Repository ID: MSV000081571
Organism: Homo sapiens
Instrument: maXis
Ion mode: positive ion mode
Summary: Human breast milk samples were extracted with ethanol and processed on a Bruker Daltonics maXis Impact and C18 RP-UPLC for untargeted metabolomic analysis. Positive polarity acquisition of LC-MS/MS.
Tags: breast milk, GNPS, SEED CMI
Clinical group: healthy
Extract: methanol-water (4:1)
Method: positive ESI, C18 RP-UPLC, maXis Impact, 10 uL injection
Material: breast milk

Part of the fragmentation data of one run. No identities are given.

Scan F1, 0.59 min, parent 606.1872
191.0363	25
200.0440	17
261.0251	24
263.0647	20
264.0717	18
272.0659	34
353.0931	36
362.0935	100
363.1028	18
435.1315	40

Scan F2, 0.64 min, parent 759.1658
261.0266	17
279.0380	37
321.0510	53
393.0692	15
417.0489	36
435.0568	44
437.0526	31
483.1005	100
603.1425	39
604.1446	12

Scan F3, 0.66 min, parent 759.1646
261.0255	24
262.0292	16
279.0406	64
321.0493	100
417.0496	34
435.0549	46
437.0510	22
483.1031	92
484.0986	33
603.1419	37

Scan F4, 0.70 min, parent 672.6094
182.0306	15
191.0404	18
272.0623	14
279.0339	10
321.0493	28
344.0847	16
353.0959	9
362.0965	100
396.3062	9
622.0355	15

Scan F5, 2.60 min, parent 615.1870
301.0726	11
337.1051	100
338.1087	14

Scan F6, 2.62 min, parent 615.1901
237.1324	3
261.1107	3
301.0701	19
337.1053	100
338.1059	15
339.8594	4
364.0471	3
442.8141	3
461.4306	4
552.8835	3

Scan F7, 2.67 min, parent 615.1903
301.0767	11
323.0552	7
335.1223	7
337.1037	100
338.1059	11
338.1297	12
339.1119	9
460.4420	7
493.5259	9
517.0222	7

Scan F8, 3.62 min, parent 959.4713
183.1477	20
211.1427	16
286.1765	100
287.1774	21
385.2373	5
788.3782	5
830.8974	4
858.3995	15
858.9107	7
955.7733	4

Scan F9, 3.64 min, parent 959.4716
171.1121	4
183.1475	23
184.1561	5
189.1229	7
211.1441	12
286.1759	100
287.1723	6
858.9210	4
859.3990	6
912.4316	8

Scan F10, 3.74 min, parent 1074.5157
183.1437	11
189.1187	8
211.1428	13
286.1735	100
287.1727	10
629.9044	9
769.7825	8
845.7297	8
888.1110	9
979.1291	10

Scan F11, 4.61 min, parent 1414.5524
183.1481	36
185.1647	37
211.1428	42
213.1579	42
310.2129	100
354.1734	30
423.2961	46
453.2454	32
552.3124	22
1414.5559	52

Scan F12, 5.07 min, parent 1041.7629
169.1346	15
183.1488	22
198.1240	28
211.1427	39
226.1186	100
226.1538	23
323.1696	26
354.1845	23
367.2350	17
776.4672	20

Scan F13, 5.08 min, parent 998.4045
129.1005	19
169.1330	24
173.1277	25
183.1489	35
211.1424	30
226.1192	100
340.1611	27
436.2571	36
453.2389	19
511.2856	29

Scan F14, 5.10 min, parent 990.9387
110.0689	33
183.1474	45
211.1453	41
226.1190	100
309.1526	18
323.1738	21
436.2567	39
511.2935	20
624.3761	20
640.3719	28

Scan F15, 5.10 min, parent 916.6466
183.1485	71
198.1220	22
211.1433	42
226.1172	100
323.1727	39
327.1637	19
397.2191	16
640.3772	27
697.3732	19
753.4409	19

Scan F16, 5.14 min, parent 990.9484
110.0711	35
183.1478	68
198.1226	28
211.1435	80
226.1159	100
227.1235	29
323.1703	51
354.1759	41
507.2219	26
624.3676	31

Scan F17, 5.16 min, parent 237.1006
147.9815	5
153.0049	5
160.9880	7
167.0309	6
175.0226	6
178.9989	6
201.0823	21
219.0876	27
221.0909	6
237.0991	100

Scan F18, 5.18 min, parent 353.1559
136.9364	7
167.0262	10
171.1161	8
212.9854	7
224.9282	8
258.9959	9
291.0472	7
331.2122	12
336.2097	8
353.1559	100

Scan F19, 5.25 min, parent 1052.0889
183.1474	44
197.1252	27
203.1181	43
211.1430	66
226.1171	100
231.1183	24
323.1737	34
354.1738	37
426.2365	27
507.2218	26

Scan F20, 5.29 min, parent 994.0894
101.0674	21
183.1475	27
211.1427	41
226.1178	100
227.1033	20
323.1758	24
327.1602	17
340.1615	17
354.1729	18
410.2372	20

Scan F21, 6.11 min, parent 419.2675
211.1008	9
229.1107	14
247.1207	56
248.1219	7
265.1312	100
266.1344	10
283.1420	13
419.2659	3

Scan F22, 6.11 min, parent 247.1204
110.9719	10
121.0760	8
124.0891	9
155.0420	11
188.9745	7
211.0983	15
212.0973	8
229.1116	18
230.1120	11
247.1200	100

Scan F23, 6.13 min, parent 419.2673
211.0974	12
229.1094	12
247.1213	46
248.1259	6
265.1322	100
266.1342	13
283.1419	15

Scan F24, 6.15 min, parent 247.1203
98.9731	13
141.0323	13
169.1468	14
182.0406	13
189.0107	13
190.9651	16
211.0981	24
212.1097	14
229.1189	27
247.1212	100

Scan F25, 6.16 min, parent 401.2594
121.0626	9
137.0361	6
188.0352	7
211.1011	23
229.1103	33
247.1217	83
265.1304	100
266.1370	11
283.1408	15
292.9256	7

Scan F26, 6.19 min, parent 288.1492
146.9919	7
191.0342	7
211.0973	14
229.1093	25
230.1148	9
247.1211	78
248.1258	13
265.1291	100
266.1310	10
283.1405	13

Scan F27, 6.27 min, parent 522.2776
125.0046	7
155.0125	9
167.9802	7
184.0721	100
185.9856	7
216.9820	7
321.9160	7
337.2737	32
338.9212	6
461.2025	14

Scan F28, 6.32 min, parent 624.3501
331.9538	3
337.2727	8
393.9721	4
475.9959	4
477.9875	6
540.0061	13
558.0154	4
622.0292	100

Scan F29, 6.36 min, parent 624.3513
393.9705	3
475.9954	3
477.9906	6
540.0050	14
558.0160	4
622.0277	100

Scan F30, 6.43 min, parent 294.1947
112.9900	12
131.0004	28
134.9922	9
149.0123	32
167.0221	29
185.0317	11
223.0492	20
239.1301	18
257.1401	23
275.1524	100
